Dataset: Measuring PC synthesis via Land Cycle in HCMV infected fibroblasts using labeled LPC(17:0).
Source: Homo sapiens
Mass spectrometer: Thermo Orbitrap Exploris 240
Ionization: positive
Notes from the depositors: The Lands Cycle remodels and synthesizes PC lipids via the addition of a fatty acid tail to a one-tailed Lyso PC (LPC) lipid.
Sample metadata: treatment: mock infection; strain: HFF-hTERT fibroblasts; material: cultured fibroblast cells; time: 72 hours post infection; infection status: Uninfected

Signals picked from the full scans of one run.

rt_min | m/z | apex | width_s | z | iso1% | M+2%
5.45 | 495.383 | 3.0e5 | 5 | 1 | 45 | -
5.45 | 419.236 | 2.6e5 | 6 | 1 | 33 | -
5.45 | 345.300 | 2.4e5 | 5 | 1 | 20 | -
5.45 | 439.339 | 2.1e5 | 6 | 1 | 33 | -
5.45 | 453.336 | 1.1e5 | 5 | 1 | 32 | -
5.45 | 422.384 | 9.9e4 | 6 | - | - | -
5.45 | 520.360 | 7.9e4 | 9 | 1 | 44 | -
5.45 | 369.348 | 6.2e4 | 6 | - | - | -
5.45 | 409.293 | 6.1e4 | 8 | - | - | -
5.46 | 593.442 | 1.3e5 | 5 | 2 | 49 | -
5.46 | 417.358 | 8.9e4 | 5 | - | - | -
5.47 | 399.366 | 7.5e4 | 13 | - | - | -
5.48 | 372.347 | 2.1e5 | 8 | 1 | 31 | -
5.48 | 311.294 | 1.2e5 | 7 | 1 | 22 | -
5.48 | 571.429 | 9.6e4 | 6 | 2 | 85 | -
5.48 | 481.330 | 9.5e4 | 5 | - | - | -
5.48 | 378.358 | 7.8e4 | 10 | - | - | -
5.48 | 298.310 | 7.8e4 | 7 | - | - | -
5.49 | 415.342 | 7.2e5 | 5 | 1 | 22 | -
5.49 | 450.379 | 2.9e5 | 5 | 1 | 25 | -
5.49 | 554.442 | 1.6e5 | 4 | 1 | 44 | -
5.49 | 534.473 | 1.5e5 | 4 | - | - | -
5.49 | 433.352 | 1.4e5 | 4 | 1 | 28 | -
5.49 | 508.376 | 1.4e5 | 8 | 1 | 24 | -
5.49 | 441.337 | 8.5e4 | 6 | 1 | 39 | -
5.49 | 483.347 | 7.4e4 | 20 | - | - | -
5.50 | 475.303 | 3.0e5 | 5 | 1 | 39 | -
5.50 | 379.248 | 1.6e5 | 6 | 1 | 31 | -
5.50 | 497.285 | 1.1e5 | 4 | 1 | 26 | -
5.50 | 323.185 | 6.6e4 | 5 | - | - | -
5.51 | 453.321 | 2.9e5 | 8 | - | - | -
5.51 | 971.556 | 9.5e4 | 4 | 1 | 59 | -
5.51 | 620.428 | 9.3e4 | 7 | - | - | -
5.51 | 549.416 | 9.1e4 | 6 | 2 | 60 | -
5.52 | 296.295 | 9.5e4 | 6 | - | - | -
5.52 | 437.410 | 9.0e4 | 4 | 1 | 35 | -
5.52 | 527.403 | 8.8e4 | 5 | - | - | -
5.52 | 434.169 | 6.4e4 | 4 | - | - | -
5.53 | 493.313 | 1.6e5 | 5 | 1 | 29 | -
5.53 | 417.336 | 1.4e5 | 9 | 1 | 34 | -
